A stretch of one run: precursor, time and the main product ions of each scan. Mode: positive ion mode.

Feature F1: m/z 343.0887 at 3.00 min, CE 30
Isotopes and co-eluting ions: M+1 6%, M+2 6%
MZ Intensity
100.0757 4
101.0599 5
119.0527 22
130.0653 39
147.0476 100
165.0582 24

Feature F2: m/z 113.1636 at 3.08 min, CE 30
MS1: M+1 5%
MZ Intensity
65.8952 95
67.0543 100
89.9900 80
95.0498 84

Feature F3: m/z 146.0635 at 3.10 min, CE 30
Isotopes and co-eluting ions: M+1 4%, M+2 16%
MZ Intensity
55.0546 28
61.0110 31
65.0054 5
75.0264 5
82.0652 23
86.0607 3
87.0265 18
98.0602 25
101.0422 28
118.0610 8
121.9664 6
128.0499 6
129.0366 4
146.0612 100

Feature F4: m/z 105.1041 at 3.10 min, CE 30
MZ Intensity
58.0654 5
59.0689 8
60.0811 70
61.0844 100

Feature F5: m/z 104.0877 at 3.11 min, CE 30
MZ Intensity
58.0655 7
60.0811 100

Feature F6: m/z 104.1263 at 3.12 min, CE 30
MZ Intensity
58.0655 7
59.0734 3
60.0811 100

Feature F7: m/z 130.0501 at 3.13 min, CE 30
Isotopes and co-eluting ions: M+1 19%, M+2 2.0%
MZ Intensity
84.0445 100
130.0502 20

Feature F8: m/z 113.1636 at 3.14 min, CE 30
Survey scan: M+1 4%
MZ Intensity
66.1155 1
69.1374 26
113.1636 100

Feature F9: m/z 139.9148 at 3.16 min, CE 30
MZ Intensity
53.0612 95
65.9851 100

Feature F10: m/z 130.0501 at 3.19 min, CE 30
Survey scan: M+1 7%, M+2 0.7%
MZ Intensity
84.0445 100
130.0498 20

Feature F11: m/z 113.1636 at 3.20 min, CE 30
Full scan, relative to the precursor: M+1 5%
MZ Intensity
57.0702 54
67.0544 55
70.0653 100
96.0807 60

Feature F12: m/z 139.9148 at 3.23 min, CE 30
MZ Intensity
56.8729 82
97.8434 82
135.4820 100

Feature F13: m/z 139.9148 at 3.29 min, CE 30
MZ Intensity
55.5022 82
91.7846 89
96.6660 100
124.6084 82

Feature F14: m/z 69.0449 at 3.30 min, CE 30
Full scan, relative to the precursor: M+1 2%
MZ Intensity
69.0449 100

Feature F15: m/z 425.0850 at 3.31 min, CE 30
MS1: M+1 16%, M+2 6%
MZ Intensity
184.0739 3
191.9852 3
273.7314 3
367.1353 3
425.0840 100

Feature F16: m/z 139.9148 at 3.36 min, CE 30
MZ Intensity
70.0654 100
94.0652 46
127.0841 38

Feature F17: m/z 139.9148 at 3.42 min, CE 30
MZ Intensity
70.0652 100
112.0873 14
119.9536 12
122.0432 93

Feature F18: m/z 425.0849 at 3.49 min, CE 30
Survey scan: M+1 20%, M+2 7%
MZ Intensity
162.1954 6
184.0734 9
221.0847 9
367.1349 8
425.0849 100

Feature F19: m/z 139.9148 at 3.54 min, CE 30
MZ Intensity
122.0434 100

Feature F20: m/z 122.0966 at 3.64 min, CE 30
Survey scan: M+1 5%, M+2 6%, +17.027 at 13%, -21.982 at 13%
MZ Intensity
79.0541 1
122.0966 100

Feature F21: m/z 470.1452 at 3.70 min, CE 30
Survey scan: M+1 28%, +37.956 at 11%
MZ Intensity
130.0653 100

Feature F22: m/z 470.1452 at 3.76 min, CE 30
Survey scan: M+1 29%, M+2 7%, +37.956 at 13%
MZ Intensity
130.0653 100

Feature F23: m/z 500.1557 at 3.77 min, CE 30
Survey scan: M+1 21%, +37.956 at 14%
MZ Intensity
160.0759 100

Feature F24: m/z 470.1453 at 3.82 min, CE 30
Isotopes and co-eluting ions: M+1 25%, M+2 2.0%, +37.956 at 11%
MZ Intensity
130.0653 100

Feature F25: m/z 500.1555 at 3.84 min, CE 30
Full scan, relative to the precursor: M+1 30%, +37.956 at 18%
MZ Intensity
160.0759 100

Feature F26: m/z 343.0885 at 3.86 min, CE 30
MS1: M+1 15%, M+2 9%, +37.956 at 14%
MZ Intensity
101.0594 4
119.0528 26
137.0598 4
147.0476 100
165.0582 10
201.0544 4
233.0605 4
265.0857 8
293.0821 7
307.0986 7
325.1071 9

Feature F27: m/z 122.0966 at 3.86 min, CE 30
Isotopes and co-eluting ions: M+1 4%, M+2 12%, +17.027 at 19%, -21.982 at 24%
MZ Intensity
79.0543 2
122.0966 100

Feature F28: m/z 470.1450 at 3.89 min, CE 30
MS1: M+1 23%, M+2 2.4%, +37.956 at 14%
MZ Intensity
130.0653 100

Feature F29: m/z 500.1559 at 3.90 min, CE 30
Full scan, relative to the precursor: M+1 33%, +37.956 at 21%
MZ Intensity
160.0758 100
215.1395 4

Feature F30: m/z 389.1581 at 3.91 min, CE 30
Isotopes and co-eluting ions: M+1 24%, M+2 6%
MZ Intensity
147.0478 2
389.1586 100

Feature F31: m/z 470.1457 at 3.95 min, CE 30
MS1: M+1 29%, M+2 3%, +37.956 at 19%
MZ Intensity
130.0653 100

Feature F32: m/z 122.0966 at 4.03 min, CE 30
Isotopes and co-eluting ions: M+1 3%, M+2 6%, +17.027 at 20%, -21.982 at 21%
MZ Intensity
79.0544 1
122.0966 100

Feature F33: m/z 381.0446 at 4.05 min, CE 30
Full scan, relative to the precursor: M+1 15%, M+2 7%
MZ Intensity
100.0050 3
105.0380 3
139.0987 4
168.1325 3
219.0575 25
280.6907 3
381.0444 100

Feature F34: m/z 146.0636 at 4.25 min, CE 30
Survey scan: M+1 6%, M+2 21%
MZ Intensity
55.0546 52
56.0498 7
61.0110 55
65.0060 9
70.0653 10
75.0266 8
81.0337 10
82.0652 42
87.0265 48
98.0601 35
101.0421 43
121.9666 24
122.9698 10
129.0370 8
146.0619 100

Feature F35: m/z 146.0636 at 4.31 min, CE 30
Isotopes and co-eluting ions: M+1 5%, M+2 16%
MZ Intensity
55.0546 29
61.0110 39
65.0059 5
81.0334 7
82.0653 35
87.0264 30
98.0600 18
101.0421 29
118.0651 5
121.9665 15
122.9690 5
129.0368 4
146.0615 100

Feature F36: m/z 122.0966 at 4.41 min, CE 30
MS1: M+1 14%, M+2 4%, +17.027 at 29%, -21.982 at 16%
MZ Intensity
63.0728 1
122.0966 100

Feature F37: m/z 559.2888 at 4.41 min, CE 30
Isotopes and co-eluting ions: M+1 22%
MZ Intensity
79.0053 1
92.8970 1
101.8811 1
117.0675 1
135.1521 1
139.8155 1
160.0758 16
161.0163 1
161.0789 8
162.0507 1
178.1190 1
559.2894 100

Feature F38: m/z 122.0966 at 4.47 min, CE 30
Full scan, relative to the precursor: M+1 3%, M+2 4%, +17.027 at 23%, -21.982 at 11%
MZ Intensity
122.0605 1
122.0716 1
122.0966 100

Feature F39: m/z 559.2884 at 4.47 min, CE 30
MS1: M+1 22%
MZ Intensity
59.0605 1
160.0755 4
161.0790 2
486.1685 1
559.2899 100

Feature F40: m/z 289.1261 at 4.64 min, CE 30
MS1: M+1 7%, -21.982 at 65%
MZ Intensity
141.0182 1
289.1259 100

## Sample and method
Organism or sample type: Arabidopsis thaliana
MS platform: Thermo Q Exactive HF hybrid Orbitrap
Material: plant tissue
Method: HILIC amide, positive mode
Data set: Arabidopsis Nit1 knockout metabolomics
